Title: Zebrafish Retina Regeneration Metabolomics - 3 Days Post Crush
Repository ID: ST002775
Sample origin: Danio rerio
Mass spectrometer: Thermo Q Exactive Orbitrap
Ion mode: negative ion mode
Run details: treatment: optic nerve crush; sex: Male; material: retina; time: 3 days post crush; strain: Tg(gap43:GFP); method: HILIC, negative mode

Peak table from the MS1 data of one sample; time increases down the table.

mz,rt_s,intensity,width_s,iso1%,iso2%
349.019,425,3.2e5,5,-,-
494.094,425,2.6e5,6,-,-
262.985,425,2.5e5,12,-,-
244.014,425,2.3e5,12,-,-
261.987,425,2.1e5,10,-,-
519.055,425,2.0e5,5,-,-
331.047,425,2.0e5,5,-,-
516.076,425,1.8e5,5,-,-
216.961,425,1.6e5,5,-,-
402.988,425,1.5e5,7,-,-
338.074,425,1.5e5,9,-,-
132.923,425,1.4e5,10,-,-
284.042,425,1.4e5,4,-,-
460.135,425,1.4e5,4,-,-
181.976,425,1.4e5,9,-,-
414.045,425,1.3e5,5,-,-
331.056,425,1.3e5,5,-,-
306.077,425,1.2e5,12,-,-
88.987,425,1.2e5,12,-,-
230.973,425,1.1e5,7,-,-
288.121,426,1.1e6,9,14,-
147.042,426,9.6e5,6,8,13
168.027,426,6.7e5,12,-,-
246.972,426,6.5e5,10,20,-
293.100,426,5.7e5,6,-,-
96.969,426,3.5e5,14,-,-
267.073,426,3.2e5,21,-,-
306.990,426,2.0e5,15,-,-
396.116,426,2.0e5,6,-,-
118.998,426,1.2e5,29,-,-
403.150,427,1.9e6,4,15,-
242.080,427,1.4e6,5,-,-
365.042,427,3.1e5,5,-,-
428.110,427,2.9e5,4,-,-
302.102,427,2.8e5,5,-,-
376.066,427,1.4e5,12,-,-
368.089,427,1.2e5,4,-,-
245.115,428,2.0e6,5,12,-
131.045,428,8.5e5,6,-,-
171.029,428,3.5e5,10,-,-
138.979,428,2.2e5,19,-,-
298.070,429,2.3e6,12,10,-
165.040,429,1.2e6,54,9,-
615.156,429,8.0e5,7,22,-
101.023,429,7.1e5,18,-,-
105.018,429,6.1e5,10,-,-
652.222,429,5.7e5,7,24,-
850.227,429,4.2e5,8,32,22
227.031,429,3.5e5,4,-,-
195.051,429,2.4e5,38,-,-
358.037,429,1.1e5,7,-,-
155.034,429,1.0e5,14,-,-
136.107,430,1.6e6,23,-,-
129.055,430,4.3e5,25,-,-
202.083,430,1.4e5,6,-,-
158.938,431,2.3e6,166,-,-
191.067,431,2.1e6,6,7,-
672.199,431,3.9e5,7,25,-
695.238,431,2.2e5,4,-,-
363.082,431,1.3e5,4,-,-
207.051,431,1.3e5,39,-,-
695.191,432,6.3e5,6,23,-
163.024,432,6.1e5,37,-,-
160.061,432,6.0e5,8,-,-
539.140,432,4.8e5,6,25,37
87.008,432,4.5e5,26,-,-
84.008,432,4.3e5,40,-,-
72.247,432,3.7e5,6,-,-
812.270,432,3.5e5,6,40,-
161.056,432,3.4e5,5,-,-
566.159,432,2.6e5,7,-,-
603.089,432,1.7e5,7,-,-
713.201,432,1.2e5,4,-,-
401.131,432,1.1e5,7,-,-
675.177,433,2.1e6,8,28,6
161.045,433,1.2e6,8,7,-
341.110,433,1.2e6,6,17,-
733.183,433,3.5e5,5,30,-
383.120,433,3.2e5,7,-,-
443.142,433,3.2e5,5,-,-
549.169,433,3.1e5,5,-,-
221.067,433,3.1e5,7,-,-
179.056,433,2.8e5,10,-,-
621.099,433,2.8e5,4,-,-
425.131,433,2.6e5,8,-,-
851.211,433,2.6e5,8,-,-
98.024,433,2.2e5,16,-,-
645.188,433,2.2e5,5,-,-
232.925,433,2.0e5,5,-,-
374.121,433,2.0e5,6,-,-
707.227,433,1.8e5,6,-,-
143.034,433,1.6e5,39,-,-
375.071,433,1.4e5,9,-,-
827.200,433,1.4e5,6,-,-
485.152,433,1.1e5,5,-,-
125.024,433,1.1e5,42,-,-
480.113,434,1.2e6,5,18,-
78.958,434,8.9e5,7,-,-
558.066,434,3.4e5,5,-,-
495.043,434,2.3e5,4,-,-
386.034,434,1.5e5,5,-,-
321.066,434,1.2e5,23,-,-
343.021,435,2.1e6,5,-,-
244.023,435,2.0e6,6,6,-
246.062,435,1.7e6,4,-,-
401.026,435,8.3e5,4,-,-
363.034,435,7.9e5,7,-,-
699.118,435,6.6e5,4,-,-
538.119,435,2.1e5,5,-,-
121.040,435,2.1e5,14,-,-
266.005,435,1.8e5,7,-,-
381.045,435,1.7e5,8,-,-
721.099,435,1.6e5,4,-,-
341.005,435,1.5e5,5,-,-
190.951,435,1.3e5,5,-,-
396.047,435,1.3e5,8,-,-
365.050,435,1.2e5,6,-,-
446.966,435,1.2e5,10,-,-
406.077,436,1.5e6,18,12,-
208.962,436,1.0e6,14,-,-
421.007,436,8.0e5,6,-,-
328.951,436,7.0e5,6,-,-
328.938,436,6.2e5,7,-,-
444.034,436,5.9e5,7,11,-
252.925,436,4.0e5,18,-,-
344.039,436,2.7e5,4,-,-
234.914,436,2.2e5,18,-,-
204.999,436,1.7e5,45,-,-
421.040,436,1.5e5,4,-,-
266.968,436,1.4e5,16,-,-
310.940,436,1.2e5,9,-,-
386.956,436,1.1e5,10,-,-
506.002,436,1.1e5,16,-,-
326.989,437,2.3e6,8,7,4
366.961,437,1.0e6,7,-,-
445.018,437,8.4e5,7,11,-
91.029,437,2.2e5,14,-,-
390.907,437,1.2e5,6,-,-
236.957,437,1.1e5,6,-,-
216.928,438,1.4e6,18,-,-
314.906,438,1.4e6,17,-,-
412.883,438,8.5e5,17,-,-
354.839,438,5.5e5,17,-,-
98.973,438,3.8e5,19,-,-
394.847,438,3.5e5,16,-,-
112.936,438,2.9e5,5,-,-
447.819,438,2.6e5,16,-,-
424.967,438,2.4e5,9,-,-
159.965,438,2.1e5,26,-,-
301.034,438,1.8e5,19,-,-
306.940,438,1.8e5,16,-,-
434.865,438,1.8e5,17,-,-
532.842,438,1.6e5,5,-,-
330.954,438,1.6e5,17,-,-
366.974,438,1.4e5,17,-,-
368.909,438,1.1e5,8,-,-
334.880,439,2.0e6,17,6,9
288.997,439,1.8e6,17,7,-
143.107,439,1.6e6,68,-,-
178.972,439,8.6e5,62,-,-
390.901,439,8.0e5,15,-,-
414.847,439,4.7e5,15,-,-
512.824,439,4.4e5,16,-,-
294.928,439,2.6e5,16,-,-
158.925,439,2.4e5,17,-,-
198.918,439,2.3e5,18,-,-
504.054,439,2.2e5,16,-,-
510.860,439,2.1e5,16,-,-
432.857,439,1.7e5,15,-,-
294.872,439,1.7e5,15,-,-
181.986,439,1.4e5,26,-,-
610.801,439,1.4e5,13,-,-
230.991,439,1.3e5,18,-,-
78.958,440,1.9e6,16,-,-
296.821,440,2.9e5,37,-,-
179.884,440,2.9e5,18,-,-
285.073,441,3.4e5,4,-,-
247.094,441,1.3e5,6,-,-
217.083,441,1.2e5,4,-,-
302.534,442,6.9e5,4,-,-
402.996,442,4.8e5,5,-,-
67.342,442,2.5e5,4,-,-
365.042,442,2.5e5,7,-,-
704.053,442,2.0e5,4,-,-
628.058,442,1.3e5,4,-,-
726.036,442,1.1e5,4,-,-
196.901,443,1.5e5,7,-,-
460.029,445,9.8e5,14,9,-
213.908,445,2.5e5,63,-,-
558.006,445,1.8e5,14,-,-
431.037,445,1.8e5,5,-,-
307.008,446,6.0e5,17,-,-
662.104,446,4.5e5,8,27,-
760.081,446,2.8e5,7,-,-
289.068,446,1.5e5,4,-,-
540.055,446,1.2e5,7,-,-
135.029,447,1.8e6,21,-,-
209.030,447,1.4e6,29,8,-
320.063,447,9.1e5,30,-,-
536.140,447,8.1e5,4,-,-
